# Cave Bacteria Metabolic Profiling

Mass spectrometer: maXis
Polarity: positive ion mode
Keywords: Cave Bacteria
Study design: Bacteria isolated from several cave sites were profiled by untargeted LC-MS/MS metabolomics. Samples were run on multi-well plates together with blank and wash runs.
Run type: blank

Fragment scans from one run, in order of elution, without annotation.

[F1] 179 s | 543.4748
{"peaks": [
  {"mz": 305.1413, "intensity": 100},
  {"mz": 193.0131, "intensity": 96},
  {"mz": 543.4784, "intensity": 69},
  {"mz": 175.0163, "intensity": 21},
  {"mz": 541.4594, "intensity": 21},
  {"mz": 211.0246, "intensity": 13},
  {"mz": 137.1339, "intensity": 13},
  {"mz": 176.0220, "intensity": 12},
  {"mz": 184.9137, "intensity": 12},
  {"mz": 205.0500, "intensity": 11},
  {"mz": 314.8964, "intensity": 11},
  {"mz": 306.2057, "intensity": 11},
  {"mz": 392.3429, "intensity": 11},
  {"mz": 541.2823, "intensity": 11}
]}

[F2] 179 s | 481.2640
{"peaks": [
  {"mz": 481.2635, "intensity": 100},
  {"mz": 184.8897, "intensity": 15},
  {"mz": 461.4275, "intensity": 14},
  {"mz": 479.3352, "intensity": 13},
  {"mz": 479.4855, "intensity": 12},
  {"mz": 282.2811, "intensity": 12},
  {"mz": 113.0965, "intensity": 11},
  {"mz": 183.1205, "intensity": 11},
  {"mz": 151.0717, "intensity": 10},
  {"mz": 372.1205, "intensity": 10},
  {"mz": 223.1786, "intensity": 10},
  {"mz": 240.0909, "intensity": 10},
  {"mz": 360.9928, "intensity": 10},
  {"mz": 95.0822, "intensity": 9}
]}

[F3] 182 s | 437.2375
{"peaks": [
  {"mz": 437.2394, "intensity": 100},
  {"mz": 184.8969, "intensity": 17},
  {"mz": 252.8764, "intensity": 17},
  {"mz": 109.0638, "intensity": 14},
  {"mz": 222.9827, "intensity": 13},
  {"mz": 371.1780, "intensity": 13},
  {"mz": 186.1132, "intensity": 12},
  {"mz": 188.8731, "intensity": 12},
  {"mz": 109.1033, "intensity": 11},
  {"mz": 311.1967, "intensity": 11},
  {"mz": 157.1021, "intensity": 11},
  {"mz": 149.1308, "intensity": 11},
  {"mz": 257.2690, "intensity": 11},
  {"mz": 311.1266, "intensity": 11}
]}

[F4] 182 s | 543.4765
{"peaks": [
  {"mz": 305.1390, "intensity": 100},
  {"mz": 543.4733, "intensity": 99},
  {"mz": 193.0141, "intensity": 91},
  {"mz": 184.8914, "intensity": 27},
  {"mz": 176.0142, "intensity": 22},
  {"mz": 540.4050, "intensity": 21},
  {"mz": 499.4543, "intensity": 19},
  {"mz": 149.1017, "intensity": 17},
  {"mz": 203.0718, "intensity": 16},
  {"mz": 541.4593, "intensity": 15},
  {"mz": 145.0302, "intensity": 14},
  {"mz": 378.2580, "intensity": 14},
  {"mz": 298.9449, "intensity": 14},
  {"mz": 321.2209, "intensity": 14}
]}

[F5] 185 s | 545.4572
{"peaks": [
  {"mz": 305.1400, "intensity": 100},
  {"mz": 193.0136, "intensity": 57},
  {"mz": 543.4749, "intensity": 40},
  {"mz": 306.1416, "intensity": 21},
  {"mz": 545.4611, "intensity": 13},
  {"mz": 307.1384, "intensity": 11},
  {"mz": 323.1483, "intensity": 11},
  {"mz": 226.8789, "intensity": 11},
  {"mz": 543.3967, "intensity": 9},
  {"mz": 481.2656, "intensity": 9},
  {"mz": 175.1527, "intensity": 8},
  {"mz": 194.0150, "intensity": 8},
  {"mz": 376.4080, "intensity": 8},
  {"mz": 402.3274, "intensity": 8}
]}

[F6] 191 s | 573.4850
{"peaks": [
  {"mz": 573.4894, "intensity": 100},
  {"mz": 571.5174, "intensity": 28},
  {"mz": 527.4859, "intensity": 21},
  {"mz": 485.4694, "intensity": 20},
  {"mz": 570.3807, "intensity": 17},
  {"mz": 97.1047, "intensity": 17},
  {"mz": 527.4297, "intensity": 17},
  {"mz": 93.0731, "intensity": 17},
  {"mz": 525.4831, "intensity": 16},
  {"mz": 345.1607, "intensity": 16},
  {"mz": 529.4623, "intensity": 16},
  {"mz": 571.3284, "intensity": 16},
  {"mz": 361.2762, "intensity": 15},
  {"mz": 172.1040, "intensity": 15}
]}

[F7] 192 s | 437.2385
{"peaks": [
  {"mz": 437.2369, "intensity": 100},
  {"mz": 313.1691, "intensity": 19},
  {"mz": 367.2015, "intensity": 18},
  {"mz": 331.1785, "intensity": 17},
  {"mz": 185.0104, "intensity": 14},
  {"mz": 184.8899, "intensity": 14},
  {"mz": 349.1917, "intensity": 14},
  {"mz": 215.0607, "intensity": 12},
  {"mz": 184.9846, "intensity": 12},
  {"mz": 350.1958, "intensity": 12},
  {"mz": 189.0183, "intensity": 11},
  {"mz": 187.0104, "intensity": 10},
  {"mz": 200.9959, "intensity": 10},
  {"mz": 155.0129, "intensity": 10}
]}

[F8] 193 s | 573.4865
{"peaks": [
  {"mz": 573.4885, "intensity": 100},
  {"mz": 571.5070, "intensity": 39},
  {"mz": 320.8729, "intensity": 20},
  {"mz": 527.4793, "intensity": 20},
  {"mz": 346.7854, "intensity": 17},
  {"mz": 239.2593, "intensity": 15},
  {"mz": 158.0824, "intensity": 15},
  {"mz": 302.1390, "intensity": 15},
  {"mz": 392.8822, "intensity": 14},
  {"mz": 469.7480, "intensity": 14},
  {"mz": 500.4210, "intensity": 14},
  {"mz": 252.8718, "intensity": 13},
  {"mz": 529.4581, "intensity": 13},
  {"mz": 571.4643, "intensity": 13}
]}

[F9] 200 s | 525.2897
{"peaks": [
  {"mz": 525.2932, "intensity": 100},
  {"mz": 302.1430, "intensity": 10},
  {"mz": 259.8870, "intensity": 10},
  {"mz": 196.0372, "intensity": 9},
  {"mz": 196.0651, "intensity": 9},
  {"mz": 228.7605, "intensity": 9},
  {"mz": 158.0778, "intensity": 9},
  {"mz": 179.8777, "intensity": 9},
  {"mz": 405.2560, "intensity": 9},
  {"mz": 91.0458, "intensity": 9},
  {"mz": 301.1397, "intensity": 9},
  {"mz": 106.0561, "intensity": 9},
  {"mz": 348.9939, "intensity": 9},
  {"mz": 284.8018, "intensity": 8}
]}

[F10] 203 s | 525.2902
{"peaks": [
  {"mz": 525.2907, "intensity": 100},
  {"mz": 97.0989, "intensity": 11},
  {"mz": 124.9756, "intensity": 10},
  {"mz": 258.8400, "intensity": 10},
  {"mz": 384.9641, "intensity": 10},
  {"mz": 196.9371, "intensity": 10},
  {"mz": 202.8614, "intensity": 10},
  {"mz": 207.0217, "intensity": 10},
  {"mz": 145.1021, "intensity": 9},
  {"mz": 147.0095, "intensity": 9},
  {"mz": 172.0911, "intensity": 9},
  {"mz": 417.8207, "intensity": 9},
  {"mz": 226.9660, "intensity": 9},
  {"mz": 135.1132, "intensity": 9}
]}

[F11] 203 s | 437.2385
{"peaks": [
  {"mz": 437.2396, "intensity": 100},
  {"mz": 169.0485, "intensity": 11},
  {"mz": 262.7982, "intensity": 10},
  {"mz": 141.0199, "intensity": 9},
  {"mz": 282.7724, "intensity": 9},
  {"mz": 291.8210, "intensity": 8},
  {"mz": 186.8923, "intensity": 8},
  {"mz": 217.0417, "intensity": 8},
  {"mz": 194.8727, "intensity": 8},
  {"mz": 294.1560, "intensity": 8},
  {"mz": 391.3633, "intensity": 8},
  {"mz": 118.9674, "intensity": 8},
  {"mz": 264.1857, "intensity": 8},
  {"mz": 239.9550, "intensity": 8}
]}

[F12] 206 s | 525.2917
{"peaks": [
  {"mz": 525.2886, "intensity": 100},
  {"mz": 522.5968, "intensity": 13},
  {"mz": 387.8832, "intensity": 8},
  {"mz": 264.8971, "intensity": 8},
  {"mz": 303.8419, "intensity": 8},
  {"mz": 446.7302, "intensity": 8},
  {"mz": 338.9334, "intensity": 7},
  {"mz": 215.1017, "intensity": 7},
  {"mz": 395.4283, "intensity": 7},
  {"mz": 381.3224, "intensity": 7},
  {"mz": 415.4229, "intensity": 7},
  {"mz": 276.9399, "intensity": 7},
  {"mz": 286.7608, "intensity": 7},
  {"mz": 337.4128, "intensity": 7}
]}

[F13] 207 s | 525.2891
{"peaks": [
  {"mz": 525.2899, "intensity": 100},
  {"mz": 400.6987, "intensity": 14},
  {"mz": 522.6038, "intensity": 13},
  {"mz": 172.0962, "intensity": 13},
  {"mz": 329.2579, "intensity": 11},
  {"mz": 482.4128, "intensity": 10},
  {"mz": 431.7825, "intensity": 10},
  {"mz": 141.1662, "intensity": 10},
  {"mz": 157.0123, "intensity": 10},
  {"mz": 433.1053, "intensity": 10},
  {"mz": 354.7957, "intensity": 9},
  {"mz": 369.2503, "intensity": 9},
  {"mz": 478.4392, "intensity": 9},
  {"mz": 330.9662, "intensity": 9}
]}

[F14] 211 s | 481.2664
{"peaks": [
  {"mz": 481.2672, "intensity": 100},
  {"mz": 228.9262, "intensity": 9},
  {"mz": 152.9420, "intensity": 9},
  {"mz": 324.9946, "intensity": 9},
  {"mz": 321.1395, "intensity": 8},
  {"mz": 293.0428, "intensity": 8},
  {"mz": 478.3577, "intensity": 8},
  {"mz": 383.1261, "intensity": 8},
  {"mz": 270.8838, "intensity": 8},
  {"mz": 354.9462, "intensity": 8},
  {"mz": 91.9986, "intensity": 8},
  {"mz": 282.7829, "intensity": 8},
  {"mz": 378.8698, "intensity": 8},
  {"mz": 400.4330, "intensity": 8}
]}

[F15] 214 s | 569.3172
{"peaks": [
  {"mz": 569.3184, "intensity": 100},
  {"mz": 567.3832, "intensity": 11},
  {"mz": 418.2356, "intensity": 10},
  {"mz": 297.0339, "intensity": 9},
  {"mz": 236.0056, "intensity": 8},
  {"mz": 341.3055, "intensity": 8},
  {"mz": 338.9373, "intensity": 8},
  {"mz": 372.8232, "intensity": 8},
  {"mz": 220.9395, "intensity": 8},
  {"mz": 481.2571, "intensity": 8},
  {"mz": 236.1278, "intensity": 8},
  {"mz": 466.7896, "intensity": 8},
  {"mz": 172.0934, "intensity": 8},
  {"mz": 364.9357, "intensity": 8}
]}

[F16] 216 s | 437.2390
{"peaks": [
  {"mz": 437.2378, "intensity": 100},
  {"mz": 264.8445, "intensity": 14},
  {"mz": 159.0088, "intensity": 13},
  {"mz": 222.8640, "intensity": 13},
  {"mz": 234.1158, "intensity": 13},
  {"mz": 371.0516, "intensity": 13},
  {"mz": 385.1161, "intensity": 12},
  {"mz": 175.9878, "intensity": 12},
  {"mz": 374.1942, "intensity": 12},
  {"mz": 232.9615, "intensity": 12},
  {"mz": 153.9118, "intensity": 12},
  {"mz": 170.9986, "intensity": 12},
  {"mz": 204.0323, "intensity": 12},
  {"mz": 313.1872, "intensity": 12}
]}

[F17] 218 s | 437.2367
{"peaks": [
  {"mz": 437.2372, "intensity": 100},
  {"mz": 345.2936, "intensity": 14},
  {"mz": 247.8709, "intensity": 13},
  {"mz": 389.8741, "intensity": 13},
  {"mz": 172.0929, "intensity": 12},
  {"mz": 326.0626, "intensity": 12},
  {"mz": 241.1942, "intensity": 11},
  {"mz": 284.7712, "intensity": 11},
  {"mz": 368.7728, "intensity": 11},
  {"mz": 156.8927, "intensity": 11},
  {"mz": 303.1870, "intensity": 11},
  {"mz": 317.0659, "intensity": 11},
  {"mz": 359.4120, "intensity": 11},
  {"mz": 328.2702, "intensity": 10}
]}

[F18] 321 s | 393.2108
{"peaks": [
  {"mz": 393.2116, "intensity": 100},
  {"mz": 149.0205, "intensity": 12},
  {"mz": 311.1683, "intensity": 10},
  {"mz": 241.0209, "intensity": 9},
  {"mz": 291.0746, "intensity": 9},
  {"mz": 150.0324, "intensity": 8},
  {"mz": 150.0567, "intensity": 8},
  {"mz": 128.0630, "intensity": 8},
  {"mz": 304.8640, "intensity": 8},
  {"mz": 180.9986, "intensity": 8},
  {"mz": 347.1958, "intensity": 8},
  {"mz": 327.1534, "intensity": 8},
  {"mz": 295.1926, "intensity": 7},
  {"mz": 326.1530, "intensity": 7}
]}

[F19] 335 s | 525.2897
{"peaks": [
  {"mz": 525.2918, "intensity": 100},
  {"mz": 172.0985, "intensity": 17},
  {"mz": 387.0331, "intensity": 15},
  {"mz": 247.0826, "intensity": 14},
  {"mz": 103.8524, "intensity": 13},
  {"mz": 474.9837, "intensity": 13},
  {"mz": 285.1735, "intensity": 13},
  {"mz": 313.1980, "intensity": 13},
  {"mz": 329.0085, "intensity": 13},
  {"mz": 334.0938, "intensity": 12},
  {"mz": 163.0189, "intensity": 12},
  {"mz": 313.0503, "intensity": 12},
  {"mz": 287.0497, "intensity": 11},
  {"mz": 341.2273, "intensity": 11}
]}

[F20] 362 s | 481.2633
{"peaks": [
  {"mz": 481.2652, "intensity": 100},
  {"mz": 407.1983, "intensity": 13},
  {"mz": 290.8614, "intensity": 13},
  {"mz": 319.9854, "intensity": 12},
  {"mz": 167.0229, "intensity": 12},
  {"mz": 158.0875, "intensity": 11},
  {"mz": 246.0746, "intensity": 11},
  {"mz": 99.0436, "intensity": 11},
  {"mz": 177.0081, "intensity": 11},
  {"mz": 249.1461, "intensity": 11},
  {"mz": 201.9166, "intensity": 11},
  {"mz": 274.9846, "intensity": 11},
  {"mz": 158.0226, "intensity": 10},
  {"mz": 259.1404, "intensity": 10}
]}

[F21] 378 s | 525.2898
{"peaks": [
  {"mz": 525.2904, "intensity": 100},
  {"mz": 277.1810, "intensity": 15},
  {"mz": 145.0349, "intensity": 13},
  {"mz": 212.0916, "intensity": 12},
  {"mz": 336.1245, "intensity": 12},
  {"mz": 487.3717, "intensity": 12},
  {"mz": 172.0949, "intensity": 11},
  {"mz": 216.9712, "intensity": 11},
  {"mz": 313.2194, "intensity": 11},
  {"mz": 207.8974, "intensity": 11},
  {"mz": 323.1468, "intensity": 10},
  {"mz": 318.9303, "intensity": 10},
  {"mz": 202.0523, "intensity": 9},
  {"mz": 295.9449, "intensity": 9}
]}

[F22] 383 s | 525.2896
{"peaks": [
  {"mz": 525.2912, "intensity": 100},
  {"mz": 301.1351, "intensity": 16},
  {"mz": 211.0908, "intensity": 14},
  {"mz": 327.2330, "intensity": 13},
  {"mz": 421.1496, "intensity": 13},
  {"mz": 293.1877, "intensity": 12},
  {"mz": 178.1085, "intensity": 12},
  {"mz": 353.2462, "intensity": 12},
  {"mz": 307.2250, "intensity": 12},
  {"mz": 356.1851, "intensity": 11},
  {"mz": 135.0135, "intensity": 11},
  {"mz": 273.0723, "intensity": 11},
  {"mz": 333.0805, "intensity": 11},
  {"mz": 249.9276, "intensity": 11}
]}

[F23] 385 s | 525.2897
{"peaks": [
  {"mz": 525.2912, "intensity": 100},
  {"mz": 221.0840, "intensity": 10},
  {"mz": 249.1094, "intensity": 10},
  {"mz": 395.1947, "intensity": 8},
  {"mz": 299.9216, "intensity": 8},
  {"mz": 517.2668, "intensity": 8},
  {"mz": 211.0306, "intensity": 7},
  {"mz": 317.1994, "intensity": 7},
  {"mz": 161.1414, "intensity": 7},
  {"mz": 273.8191, "intensity": 7},
  {"mz": 341.2259, "intensity": 7},
  {"mz": 112.9909, "intensity": 7},
  {"mz": 194.0770, "intensity": 7},
  {"mz": 252.8751, "intensity": 7}
]}

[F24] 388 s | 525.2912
{"peaks": [
  {"mz": 525.2917, "intensity": 100},
  {"mz": 199.1387, "intensity": 12},
  {"mz": 274.9752, "intensity": 12},
  {"mz": 349.2390, "intensity": 11},
  {"mz": 325.0515, "intensity": 11},
  {"mz": 478.2092, "intensity": 11},
  {"mz": 191.0156, "intensity": 11},
  {"mz": 266.0047, "intensity": 11},
  {"mz": 492.3306, "intensity": 11},
  {"mz": 299.7051, "intensity": 10},
  {"mz": 508.2337, "intensity": 10},
  {"mz": 132.9982, "intensity": 10},
  {"mz": 274.8466, "intensity": 10},
  {"mz": 95.0860, "intensity": 10}
]}

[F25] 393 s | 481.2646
{"peaks": [
  {"mz": 481.2635, "intensity": 100},
  {"mz": 156.9772, "intensity": 14},
  {"mz": 113.1303, "intensity": 13},
  {"mz": 479.3144, "intensity": 13},
  {"mz": 167.1025, "intensity": 13},
  {"mz": 164.0511, "intensity": 12},
  {"mz": 212.0887, "intensity": 12},
  {"mz": 197.1908, "intensity": 12},
  {"mz": 199.2029, "intensity": 12},
  {"mz": 218.8873, "intensity": 12},
  {"mz": 173.0596, "intensity": 12},
  {"mz": 254.0933, "intensity": 12},
  {"mz": 323.2722, "intensity": 12},
  {"mz": 373.1216, "intensity": 12}
]}

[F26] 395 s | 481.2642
{"peaks": [
  {"mz": 481.2639, "intensity": 100},
  {"mz": 117.0520, "intensity": 15},
  {"mz": 238.8815, "intensity": 14},
  {"mz": 293.0354, "intensity": 13},
  {"mz": 461.4319, "intensity": 13},
  {"mz": 125.1356, "intensity": 12},
  {"mz": 267.2720, "intensity": 12},
  {"mz": 187.0200, "intensity": 11},
  {"mz": 479.3180, "intensity": 11},
  {"mz": 164.9224, "intensity": 11},
  {"mz": 188.0490, "intensity": 11},
  {"mz": 224.9431, "intensity": 11},
  {"mz": 261.2119, "intensity": 11},
  {"mz": 190.1072, "intensity": 11}
]}

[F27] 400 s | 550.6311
{"peaks": [
  {"mz": 550.6352, "intensity": 100},
  {"mz": 335.2182, "intensity": 11},
  {"mz": 481.2566, "intensity": 11},
  {"mz": 184.8886, "intensity": 10},
  {"mz": 321.2566, "intensity": 8},
  {"mz": 305.1364, "intensity": 8},
  {"mz": 344.2296, "intensity": 7},
  {"mz": 172.1023, "intensity": 7},
  {"mz": 234.0612, "intensity": 7},
  {"mz": 157.1494, "intensity": 7},
  {"mz": 158.9938, "intensity": 7},
  {"mz": 349.2392, "intensity": 7},
  {"mz": 543.3807, "intensity": 7},
  {"mz": 173.0835, "intensity": 6}
]}

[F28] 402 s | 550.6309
{"peaks": [
  {"mz": 550.6305, "intensity": 100},
  {"mz": 306.1364, "intensity": 11},
  {"mz": 481.2730, "intensity": 9},
  {"mz": 247.2549, "intensity": 8},
  {"mz": 167.1542, "intensity": 8},
  {"mz": 304.2230, "intensity": 8},
  {"mz": 254.0996, "intensity": 7},
  {"mz": 505.5103, "intensity": 7},
  {"mz": 194.1990, "intensity": 7},
  {"mz": 283.1201, "intensity": 7},
  {"mz": 184.8922, "intensity": 7},
  {"mz": 227.2151, "intensity": 7},
  {"mz": 285.0231, "intensity": 7},
  {"mz": 193.0121, "intensity": 7}
]}

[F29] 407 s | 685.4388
{"peaks": [
  {"mz": 685.4408, "intensity": 100},
  {"mz": 97.0716, "intensity": 11},
  {"mz": 355.0734, "intensity": 11},
  {"mz": 430.0255, "intensity": 11},
  {"mz": 405.3084, "intensity": 11},
  {"mz": 254.0941, "intensity": 11},
  {"mz": 132.9892, "intensity": 10},
  {"mz": 227.1640, "intensity": 10},
  {"mz": 546.6158, "intensity": 10},
  {"mz": 221.1554, "intensity": 10},
  {"mz": 343.2231, "intensity": 10},
  {"mz": 396.2474, "intensity": 10},
  {"mz": 265.1336, "intensity": 9},
  {"mz": 411.0916, "intensity": 9}
]}

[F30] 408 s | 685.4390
{"peaks": [
  {"mz": 685.4369, "intensity": 100},
  {"mz": 173.1044, "intensity": 13},
  {"mz": 249.1059, "intensity": 13},
  {"mz": 683.4850, "intensity": 12},
  {"mz": 283.2708, "intensity": 11},
  {"mz": 683.5453, "intensity": 11},
  {"mz": 613.5708, "intensity": 10},
  {"mz": 285.1005, "intensity": 10},
  {"mz": 458.8143, "intensity": 10},
  {"mz": 619.5183, "intensity": 10},
  {"mz": 240.0783, "intensity": 10},
  {"mz": 639.6730, "intensity": 10},
  {"mz": 483.2563, "intensity": 9},
  {"mz": 334.3273, "intensity": 9}
]}

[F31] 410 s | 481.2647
{"peaks": [
  {"mz": 481.2645, "intensity": 100},
  {"mz": 172.0998, "intensity": 17},
  {"mz": 479.4918, "intensity": 13},
  {"mz": 212.1149, "intensity": 12},
  {"mz": 257.2497, "intensity": 11},
  {"mz": 184.8856, "intensity": 11},
  {"mz": 199.0320, "intensity": 10},
  {"mz": 198.0796, "intensity": 10},
  {"mz": 185.0435, "intensity": 10},
  {"mz": 460.2668, "intensity": 10},
  {"mz": 122.1100, "intensity": 9},
  {"mz": 189.0425, "intensity": 9},
  {"mz": 149.1283, "intensity": 9},
  {"mz": 193.2168, "intensity": 9}
]}

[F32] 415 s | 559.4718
{"peaks": [
  {"mz": 559.4728, "intensity": 100},
  {"mz": 557.4969, "intensity": 73},
  {"mz": 197.0005, "intensity": 26},
  {"mz": 379.2054, "intensity": 22},
  {"mz": 149.0263, "intensity": 19},
  {"mz": 323.2259, "intensity": 18},
  {"mz": 175.0194, "intensity": 18},
  {"mz": 220.1775, "intensity": 17},
  {"mz": 238.2276, "intensity": 17},
  {"mz": 461.2693, "intensity": 17},
  {"mz": 319.2629, "intensity": 17},
  {"mz": 416.2615, "intensity": 17},
  {"mz": 121.1043, "intensity": 17},
  {"mz": 247.2360, "intensity": 17}
]}

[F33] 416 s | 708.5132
{"peaks": [
  {"mz": 551.3314, "intensity": 100},
  {"mz": 495.2692, "intensity": 65},
  {"mz": 607.3931, "intensity": 56},
  {"mz": 663.4535, "intensity": 49},
  {"mz": 608.4007, "intensity": 41},
  {"mz": 496.2816, "intensity": 36},
  {"mz": 664.4609, "intensity": 27},
  {"mz": 552.3333, "intensity": 21},
  {"mz": 705.5369, "intensity": 19},
  {"mz": 148.0887, "intensity": 16},
  {"mz": 642.4653, "intensity": 16},
  {"mz": 504.4713, "intensity": 15},
  {"mz": 706.0108, "intensity": 14},
  {"mz": 439.2061, "intensity": 14}
]}

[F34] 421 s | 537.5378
{"peaks": [
  {"mz": 282.2803, "intensity": 100},
  {"mz": 175.0158, "intensity": 56},
  {"mz": 283.2812, "intensity": 38},
  {"mz": 299.3051, "intensity": 27},
  {"mz": 281.2939, "intensity": 17},
  {"mz": 310.3116, "intensity": 14},
  {"mz": 535.3273, "intensity": 12},
  {"mz": 172.0984, "intensity": 12},
  {"mz": 193.0255, "intensity": 12},
  {"mz": 503.4860, "intensity": 11},
  {"mz": 119.9691, "intensity": 10},
  {"mz": 203.0315, "intensity": 10},
  {"mz": 206.8589, "intensity": 10},
  {"mz": 467.4812, "intensity": 10}
]}

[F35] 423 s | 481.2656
{"peaks": [
  {"mz": 481.2650, "intensity": 100},
  {"mz": 461.4393, "intensity": 8},
  {"mz": 300.1973, "intensity": 8},
  {"mz": 309.1418, "intensity": 7},
  {"mz": 445.4706, "intensity": 7},
  {"mz": 479.2437, "intensity": 7},
  {"mz": 203.1107, "intensity": 7},
  {"mz": 439.1996, "intensity": 7},
  {"mz": 148.1179, "intensity": 7},
  {"mz": 124.1210, "intensity": 7},
  {"mz": 205.1954, "intensity": 7},
  {"mz": 232.1522, "intensity": 7},
  {"mz": 307.3026, "intensity": 7},
  {"mz": 479.3073, "intensity": 7}
]}

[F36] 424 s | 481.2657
{"peaks": [
  {"mz": 481.2629, "intensity": 100},
  {"mz": 217.0789, "intensity": 12},
  {"mz": 184.8867, "intensity": 11},
  {"mz": 337.8251, "intensity": 9},
  {"mz": 417.4060, "intensity": 9},
  {"mz": 134.0063, "intensity": 9},
  {"mz": 284.8115, "intensity": 8},
  {"mz": 111.1175, "intensity": 8},
  {"mz": 191.1472, "intensity": 8},
  {"mz": 134.9953, "intensity": 8},
  {"mz": 199.0049, "intensity": 7},
  {"mz": 466.4797, "intensity": 7},
  {"mz": 131.1659, "intensity": 7},
  {"mz": 343.2237, "intensity": 7}
]}

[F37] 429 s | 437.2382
{"peaks": [
  {"mz": 437.2380, "intensity": 100},
  {"mz": 184.8908, "intensity": 16},
  {"mz": 149.0235, "intensity": 15},
  {"mz": 121.1018, "intensity": 14},
  {"mz": 185.8911, "intensity": 11},
  {"mz": 256.0496, "intensity": 9},
  {"mz": 435.3053, "intensity": 9},
  {"mz": 140.0068, "intensity": 9},
  {"mz": 181.1229, "intensity": 9},
  {"mz": 333.7171, "intensity": 9},
  {"mz": 242.2980, "intensity": 8},
  {"mz": 149.1383, "intensity": 8},
  {"mz": 236.9257, "intensity": 8},
  {"mz": 185.0032, "intensity": 8}
]}

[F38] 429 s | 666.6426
{"peaks": [
  {"mz": 311.2947, "intensity": 100},
  {"mz": 495.2639, "intensity": 31},
  {"mz": 312.2982, "intensity": 30},
  {"mz": 666.6432, "intensity": 24},
  {"mz": 551.3295, "intensity": 14},
  {"mz": 496.2686, "intensity": 12},
  {"mz": 158.9632, "intensity": 11},
  {"mz": 185.8884, "intensity": 11},
  {"mz": 440.2105, "intensity": 11},
  {"mz": 184.8872, "intensity": 9},
  {"mz": 552.3357, "intensity": 9},
  {"mz": 439.2000, "intensity": 9},
  {"mz": 172.0991, "intensity": 8},
  {"mz": 279.1841, "intensity": 7}
]}

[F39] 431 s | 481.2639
{"peaks": [
  {"mz": 481.2679, "intensity": 100},
  {"mz": 184.8868, "intensity": 9},
  {"mz": 305.2988, "intensity": 8},
  {"mz": 443.2456, "intensity": 7},
  {"mz": 189.1218, "intensity": 7},
  {"mz": 267.1276, "intensity": 7},
  {"mz": 267.2673, "intensity": 7},
  {"mz": 201.0704, "intensity": 7},
  {"mz": 205.0530, "intensity": 7},
  {"mz": 243.0937, "intensity": 7},
  {"mz": 221.1374, "intensity": 7},
  {"mz": 435.2925, "intensity": 7},
  {"mz": 163.1488, "intensity": 7},
  {"mz": 191.1447, "intensity": 7}
]}

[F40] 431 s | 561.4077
{"peaks": [
  {"mz": 559.5165, "intensity": 100},
  {"mz": 559.4686, "intensity": 81},
  {"mz": 561.4033, "intensity": 61},
  {"mz": 379.2025, "intensity": 29},
  {"mz": 172.0937, "intensity": 23},
  {"mz": 340.1897, "intensity": 22},
  {"mz": 133.0830, "intensity": 19},
  {"mz": 515.4445, "intensity": 19},
  {"mz": 196.9986, "intensity": 18},
  {"mz": 559.3878, "intensity": 17},
  {"mz": 359.2127, "intensity": 17},
  {"mz": 295.1251, "intensity": 15},
  {"mz": 252.1930, "intensity": 15},
  {"mz": 513.4646, "intensity": 15}
]}

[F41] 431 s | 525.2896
{"peaks": [
  {"mz": 525.2909, "intensity": 100},
  {"mz": 303.1680, "intensity": 17},
  {"mz": 109.1033, "intensity": 16},
  {"mz": 523.4119, "intensity": 16},
  {"mz": 523.3712, "intensity": 13},
  {"mz": 252.8753, "intensity": 12},
  {"mz": 523.6057, "intensity": 12},
  {"mz": 523.4727, "intensity": 12},
  {"mz": 93.0712, "intensity": 10},
  {"mz": 132.9959, "intensity": 9},
  {"mz": 232.1098, "intensity": 9},
  {"mz": 419.6512, "intensity": 9},
  {"mz": 315.1189, "intensity": 9},
  {"mz": 171.0134, "intensity": 9}
]}

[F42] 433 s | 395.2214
{"peaks": [
  {"mz": 174.9921, "intensity": 100},
  {"mz": 158.9984, "intensity": 77},
  {"mz": 173.0079, "intensity": 64},
  {"mz": 199.0250, "intensity": 59},
  {"mz": 393.2093, "intensity": 58},
  {"mz": 189.0058, "intensity": 55},
  {"mz": 179.0045, "intensity": 48},
  {"mz": 177.0068, "intensity": 46},
  {"mz": 170.9989, "intensity": 44},
  {"mz": 199.0065, "intensity": 43},
  {"mz": 156.9827, "intensity": 36},
  {"mz": 185.0117, "intensity": 36},
  {"mz": 145.0168, "intensity": 34},
  {"mz": 331.1757, "intensity": 33}
]}

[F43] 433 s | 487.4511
{"peaks": [
  {"mz": 487.4493, "intensity": 100},
  {"mz": 485.4341, "intensity": 28},
  {"mz": 173.0969, "intensity": 19},
  {"mz": 305.1684, "intensity": 14},
  {"mz": 485.3506, "intensity": 14},
  {"mz": 189.9871, "intensity": 14},
  {"mz": 156.9604, "intensity": 13},
  {"mz": 139.1123, "intensity": 12},
  {"mz": 100.0476, "intensity": 12},
  {"mz": 225.0421, "intensity": 12},
  {"mz": 172.0953, "intensity": 11},
  {"mz": 268.9506, "intensity": 11},
  {"mz": 419.3102, "intensity": 11},
  {"mz": 268.0093, "intensity": 11}
]}

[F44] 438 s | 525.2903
{"peaks": [
  {"mz": 525.2912, "intensity": 100},
  {"mz": 184.8920, "intensity": 16},
  {"mz": 269.1877, "intensity": 11},
  {"mz": 154.1041, "intensity": 11},
  {"mz": 411.2881, "intensity": 10},
  {"mz": 121.0972, "intensity": 10},
  {"mz": 280.9933, "intensity": 9},
  {"mz": 199.0269, "intensity": 9},
  {"mz": 202.9037, "intensity": 9},
  {"mz": 209.0457, "intensity": 9},
  {"mz": 495.8427, "intensity": 9},
  {"mz": 150.1033, "intensity": 9},
  {"mz": 312.8221, "intensity": 9},
  {"mz": 479.4221, "intensity": 9}
]}

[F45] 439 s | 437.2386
{"peaks": [
  {"mz": 437.2361, "intensity": 100},
  {"mz": 243.1058, "intensity": 13},
  {"mz": 331.1814, "intensity": 13},
  {"mz": 118.8568, "intensity": 12},
  {"mz": 295.0292, "intensity": 11},
  {"mz": 132.9728, "intensity": 11},
  {"mz": 209.1090, "intensity": 11},
  {"mz": 131.0043, "intensity": 10},
  {"mz": 202.9943, "intensity": 10},
  {"mz": 267.7775, "intensity": 10},
  {"mz": 147.0118, "intensity": 10},
  {"mz": 184.8952, "intensity": 10},
  {"mz": 286.8817, "intensity": 10},
  {"mz": 410.7320, "intensity": 10}
]}

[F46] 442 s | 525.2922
{"peaks": [
  {"mz": 525.2937, "intensity": 100},
  {"mz": 158.9691, "intensity": 13},
  {"mz": 95.0863, "intensity": 10},
  {"mz": 242.8293, "intensity": 8},
  {"mz": 190.0310, "intensity": 8},
  {"mz": 236.8955, "intensity": 7},
  {"mz": 147.1232, "intensity": 7},
  {"mz": 198.2286, "intensity": 7},
  {"mz": 365.7266, "intensity": 7},
  {"mz": 141.9969, "intensity": 7},
  {"mz": 389.9186, "intensity": 7},
  {"mz": 206.0510, "intensity": 7},
  {"mz": 252.8779, "intensity": 7},
  {"mz": 156.8958, "intensity": 7}
]}

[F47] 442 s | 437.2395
{"peaks": [
  {"mz": 437.2385, "intensity": 100},
  {"mz": 240.8340, "intensity": 17},
  {"mz": 189.0112, "intensity": 14},
  {"mz": 160.9973, "intensity": 14},
  {"mz": 167.0596, "intensity": 13},
  {"mz": 367.7708, "intensity": 11},
  {"mz": 113.1307, "intensity": 10},
  {"mz": 211.1209, "intensity": 10},
  {"mz": 175.1665, "intensity": 10},
  {"mz": 149.0244, "intensity": 9},
  {"mz": 286.0215, "intensity": 9},
  {"mz": 288.9537, "intensity": 9},
  {"mz": 290.8592, "intensity": 9},
  {"mz": 312.7670, "intensity": 9}
]}

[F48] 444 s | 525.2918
{"peaks": [
  {"mz": 525.2923, "intensity": 100},
  {"mz": 188.8652, "intensity": 12},
  {"mz": 267.8985, "intensity": 12},
  {"mz": 64.9246, "intensity": 12},
  {"mz": 122.9640, "intensity": 12},
  {"mz": 220.8481, "intensity": 11},
  {"mz": 301.1353, "intensity": 11},
  {"mz": 481.7852, "intensity": 11},
  {"mz": 381.7344, "intensity": 11},
  {"mz": 162.9028, "intensity": 11},
  {"mz": 296.8080, "intensity": 11},
  {"mz": 186.8926, "intensity": 11},
  {"mz": 381.7966, "intensity": 11},
  {"mz": 441.2581, "intensity": 11}
]}

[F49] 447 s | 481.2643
{"peaks": [
  {"mz": 481.2656, "intensity": 100},
  {"mz": 137.1312, "intensity": 14},
  {"mz": 284.8056, "intensity": 12},
  {"mz": 140.0681, "intensity": 10},
  {"mz": 153.0305, "intensity": 9},
  {"mz": 479.2641, "intensity": 9},
  {"mz": 193.0047, "intensity": 9},
  {"mz": 289.1021, "intensity": 9},
  {"mz": 444.2723, "intensity": 8},
  {"mz": 185.0953, "intensity": 8},
  {"mz": 203.0346, "intensity": 8},
  {"mz": 445.9708, "intensity": 8},
  {"mz": 140.9706, "intensity": 8},
  {"mz": 354.7815, "intensity": 8}
]}

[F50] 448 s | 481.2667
{"peaks": [
  {"mz": 481.2647, "intensity": 100},
  {"mz": 184.8943, "intensity": 11},
  {"mz": 172.0942, "intensity": 8},
  {"mz": 345.7974, "intensity": 8},
  {"mz": 369.0185, "intensity": 7},
  {"mz": 479.3804, "intensity": 7},
  {"mz": 324.9771, "intensity": 7},
  {"mz": 234.0131, "intensity": 7},
  {"mz": 393.8024, "intensity": 7},
  {"mz": 318.8109, "intensity": 7},
  {"mz": 311.0794, "intensity": 7},
  {"mz": 162.9969, "intensity": 7},
  {"mz": 362.2491, "intensity": 7},
  {"mz": 437.3323, "intensity": 7}
]}

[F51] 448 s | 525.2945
{"peaks": [
  {"mz": 525.2906, "intensity": 100},
  {"mz": 522.6080, "intensity": 15},
  {"mz": 482.2877, "intensity": 13},
  {"mz": 512.9827, "intensity": 10},
  {"mz": 393.2346, "intensity": 10},
  {"mz": 428.7410, "intensity": 10},
  {"mz": 191.1754, "intensity": 9},
  {"mz": 66.9780, "intensity": 9},
  {"mz": 186.0975, "intensity": 8},
  {"mz": 304.1234, "intensity": 8},
  {"mz": 339.1941, "intensity": 8},
  {"mz": 436.1235, "intensity": 8},
  {"mz": 418.8708, "intensity": 8},
  {"mz": 279.9424, "intensity": 8}
]}

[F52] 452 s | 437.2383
{"peaks": [
  {"mz": 437.2370, "intensity": 100},
  {"mz": 184.8869, "intensity": 27},
  {"mz": 349.1936, "intensity": 18},
  {"mz": 152.9931, "intensity": 18},
  {"mz": 173.9786, "intensity": 12},
  {"mz": 205.0071, "intensity": 12},
  {"mz": 131.9295, "intensity": 11},
  {"mz": 369.1848, "intensity": 11},
  {"mz": 171.9604, "intensity": 11},
  {"mz": 212.0857, "intensity": 11},
  {"mz": 334.8282, "intensity": 11},
  {"mz": 158.9684, "intensity": 11},
  {"mz": 224.8771, "intensity": 11},
  {"mz": 331.1804, "intensity": 10}
]}

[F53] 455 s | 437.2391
{"peaks": [
  {"mz": 437.2364, "intensity": 100},
  {"mz": 435.2383, "intensity": 12},
  {"mz": 259.2461, "intensity": 10},
  {"mz": 322.7044, "intensity": 9},
  {"mz": 55.9623, "intensity": 9},
  {"mz": 356.2122, "intensity": 9},
  {"mz": 107.0614, "intensity": 9},
  {"mz": 122.9703, "intensity": 8},
  {"mz": 173.0100, "intensity": 8},
  {"mz": 171.0026, "intensity": 8},
  {"mz": 306.9192, "intensity": 8},
  {"mz": 381.2171, "intensity": 8},
  {"mz": 162.1295, "intensity": 8},
  {"mz": 217.8564, "intensity": 8}
]}

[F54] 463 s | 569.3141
{"peaks": [
  {"mz": 569.3175, "intensity": 100},
  {"mz": 331.2304, "intensity": 18},
  {"mz": 214.9180, "intensity": 17},
  {"mz": 401.2642, "intensity": 14},
  {"mz": 405.4680, "intensity": 14},
  {"mz": 461.3297, "intensity": 13},
  {"mz": 526.3397, "intensity": 13},
  {"mz": 219.9242, "intensity": 13},
  {"mz": 484.7693, "intensity": 13},
  {"mz": 179.1426, "intensity": 12},
  {"mz": 291.0212, "intensity": 12},
  {"mz": 338.9956, "intensity": 12},
  {"mz": 290.9263, "intensity": 12},
  {"mz": 496.2905, "intensity": 12}
]}

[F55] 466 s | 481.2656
{"peaks": [
  {"mz": 481.2634, "intensity": 100},
  {"mz": 241.1974, "intensity": 19},
  {"mz": 214.9182, "intensity": 16},
  {"mz": 242.1399, "intensity": 15},
  {"mz": 172.0963, "intensity": 15},
  {"mz": 479.2961, "intensity": 15},
  {"mz": 213.8991, "intensity": 12},
  {"mz": 285.8995, "intensity": 12},
  {"mz": 343.9837, "intensity": 12},
  {"mz": 434.2271, "intensity": 12},
  {"mz": 162.9152, "intensity": 11},
  {"mz": 363.1034, "intensity": 11},
  {"mz": 420.9672, "intensity": 11},
  {"mz": 224.9460, "intensity": 11}
]}

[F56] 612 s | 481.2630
{"peaks": [
  {"mz": 481.2608, "intensity": 100},
  {"mz": 172.0977, "intensity": 23},
  {"mz": 217.0782, "intensity": 13},
  {"mz": 337.2000, "intensity": 13},
  {"mz": 422.2151, "intensity": 12},
  {"mz": 229.0755, "intensity": 12},
  {"mz": 219.0930, "intensity": 12},
  {"mz": 476.4839, "intensity": 12},
  {"mz": 194.9888, "intensity": 12},
  {"mz": 329.3184, "intensity": 12},
  {"mz": 233.1733, "intensity": 11},
  {"mz": 245.1085, "intensity": 11},
  {"mz": 218.9312, "intensity": 11},
  {"mz": 301.0753, "intensity": 11}
]}

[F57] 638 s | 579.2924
{"peaks": [
  {"mz": 301.1422, "intensity": 100},
  {"mz": 302.1425, "intensity": 37},
  {"mz": 303.1425, "intensity": 16},
  {"mz": 577.4387, "intensity": 13},
  {"mz": 539.4016, "intensity": 12},
  {"mz": 423.8126, "intensity": 10},
  {"mz": 303.1891, "intensity": 9},
  {"mz": 128.9550, "intensity": 9},
  {"mz": 240.0892, "intensity": 9},
  {"mz": 372.9052, "intensity": 9},
  {"mz": 165.1599, "intensity": 9},
  {"mz": 146.1303, "intensity": 8},
  {"mz": 148.9796, "intensity": 8},
  {"mz": 224.9837, "intensity": 8}
]}

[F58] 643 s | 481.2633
{"peaks": [
  {"mz": 481.2616, "intensity": 100},
  {"mz": 465.4619, "intensity": 16},
  {"mz": 462.4283, "intensity": 14},
  {"mz": 197.0450, "intensity": 13},
  {"mz": 194.0884, "intensity": 12},
  {"mz": 375.4277, "intensity": 11},
  {"mz": 56.9583, "intensity": 10},
  {"mz": 202.8972, "intensity": 10},
  {"mz": 343.2263, "intensity": 10},
  {"mz": 163.1758, "intensity": 10},
  {"mz": 301.1519, "intensity": 10},
  {"mz": 268.0854, "intensity": 10},
  {"mz": 205.0463, "intensity": 9},
  {"mz": 334.3653, "intensity": 9}
]}

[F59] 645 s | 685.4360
{"peaks": [
  {"mz": 685.4344, "intensity": 100},
  {"mz": 343.2321, "intensity": 19},
  {"mz": 268.1182, "intensity": 18},
  {"mz": 172.0956, "intensity": 17},
  {"mz": 279.2292, "intensity": 13},
  {"mz": 175.0391, "intensity": 12},
  {"mz": 341.0687, "intensity": 12},
  {"mz": 443.4780, "intensity": 12},
  {"mz": 517.4640, "intensity": 12},
  {"mz": 622.0510, "intensity": 12},
  {"mz": 233.8412, "intensity": 12},
  {"mz": 387.2459, "intensity": 12},
  {"mz": 137.1303, "intensity": 12},
  {"mz": 333.2506, "intensity": 12}
]}

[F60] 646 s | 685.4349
{"peaks": [
  {"mz": 685.4344, "intensity": 100},
  {"mz": 254.1053, "intensity": 19},
  {"mz": 683.5504, "intensity": 16},
  {"mz": 683.4874, "intensity": 14},
  {"mz": 458.3481, "intensity": 11},
  {"mz": 324.0116, "intensity": 11},
  {"mz": 545.4562, "intensity": 11},
  {"mz": 115.0707, "intensity": 11},
  {"mz": 281.0857, "intensity": 11},
  {"mz": 257.1117, "intensity": 11},
  {"mz": 175.1364, "intensity": 10},
  {"mz": 361.2711, "intensity": 10},
  {"mz": 392.9047, "intensity": 10},
  {"mz": 186.1287, "intensity": 10}
]}
